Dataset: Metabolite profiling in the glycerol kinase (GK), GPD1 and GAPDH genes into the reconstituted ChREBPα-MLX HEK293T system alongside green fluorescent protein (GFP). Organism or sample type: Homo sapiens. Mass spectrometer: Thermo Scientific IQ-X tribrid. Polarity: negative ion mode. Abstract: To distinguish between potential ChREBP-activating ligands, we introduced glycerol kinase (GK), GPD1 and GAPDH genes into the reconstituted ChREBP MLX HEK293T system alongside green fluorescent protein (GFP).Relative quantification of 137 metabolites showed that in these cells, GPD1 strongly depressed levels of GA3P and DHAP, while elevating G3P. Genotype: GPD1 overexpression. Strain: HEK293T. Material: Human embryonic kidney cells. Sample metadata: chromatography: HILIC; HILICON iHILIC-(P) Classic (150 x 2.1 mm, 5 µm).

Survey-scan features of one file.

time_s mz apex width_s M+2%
463 123.056 1.7e4 27 -
465 578.009 5.9e4 6 -
465 175.038 5.9e4 4 -
465 193.018 3.8e4 6 -
465 189.041 1.9e4 10 -
465 172.958 1.5e4 16 -
466 795.139 7.7e4 7 -
466 715.102 4.3e4 6 -
466 88.045 1.5e4 13 -
468 175.038 9.2e4 13 -
468 196.023 6.4e4 7 -
468 211.997 5.8e4 7 -
468 96.993 4.9e4 12 -
468 173.434 2.3e4 12 -
468 174.650 2.1e4 12 -
468 309.040 1.5e4 9 -
468 72.970 1.4e4 16 -
469 154.012 5.3e4 7 -
469 371.071 3.1e4 6 -
469 329.060 3.0e4 6 -
469 169.986 2.9e4 9 -
469 387.045 2.7e4 6 -
469 345.034 1.8e4 4 -
469 196.073 1.6e4 6 -
471 468.129 1.5e5 7 -
471 70.030 3.1e4 12 -
472 174.048 1.8e5 12 -
472 131.035 1.5e5 7 96
472 174.052 8.0e4 12 -
472 130.062 6.2e4 9 -
472 100.986 5.3e4 18 -
472 213.017 5.1e4 10 -
472 580.122 3.4e4 6 -
472 130.053 2.9e4 10 -
472 132.868 2.8e4 7 -
472 134.865 2.1e4 7 -
472 135.030 1.4e4 10 -
472 79.957 1.4e4 7 -
474 308.099 8.4e4 6 -
474 243.099 8.1e4 7 -
474 173.009 8.1e4 6 -
474 247.094 7.3e4 7 -
474 111.009 5.2e4 6 -
474 90.986 5.1e4 7 -
474 84.045 4.8e4 10 -
474 134.895 4.5e4 7 -
474 305.045 2.4e4 9 -
474 163.007 2.0e4 4 -
474 283.105 1.8e4 9 -
474 202.036 1.7e4 6 -
474 261.073 1.7e4 7 -
474 75.022 1.6e4 7 -
475 188.056 2.0e5 7 -
475 113.024 1.8e5 7 -
475 162.041 5.4e4 7 -
475 144.030 5.4e4 9 -
475 113.038 3.9e4 9 -
475 435.999 3.3e4 7 -
475 102.038 2.9e4 9 -
475 145.070 2.3e4 7 -
475 251.981 2.3e4 6 -
475 197.013 2.1e4 6 -
475 363.098 1.6e4 7 -
475 231.062 1.4e4 10 -
477 146.028 2.0e5 9 -
477 157.014 1.6e5 7 -
477 381.043 8.8e4 6 -
477 437.961 7.8e4 9 8
477 217.083 3.8e4 9 -
477 450.173 3.6e4 10 -
477 254.698 2.1e4 9 -
477 227.974 1.4e4 6 -
478 229.998 2.1e4 7 -
480 257.091 6.9e4 9 -
480 337.093 6.3e4 6 -
480 373.084 3.7e4 7 -
480 739.216 3.0e4 6 -
480 134.925 2.4e4 9 -
480 621.026 1.4e4 6 -
481 731.257 2.0e5 7 -
481 397.114 1.7e5 7 -
481 445.091 1.4e5 7 -
481 306.051 1.2e5 7 -
481 243.027 1.1e5 7 -
481 763.246 1.0e5 6 -
481 272.090 9.6e4 9 -
481 591.196 7.4e4 7 -
481 200.069 6.3e4 9 -
481 233.078 5.5e4 7 -
481 343.091 3.6e4 7 -
481 914.323 3.1e4 6 -
481 584.167 2.9e4 6 -
481 205.035 2.9e4 10 -
481 612.170 2.7e4 6 -
481 118.952 2.7e4 10 -
481 365.125 2.4e4 6 -
481 288.084 2.0e4 7 -
481 269.089 1.9e4 7 -
481 351.109 1.4e4 7 -
483 152.012 2.4e5 10 -
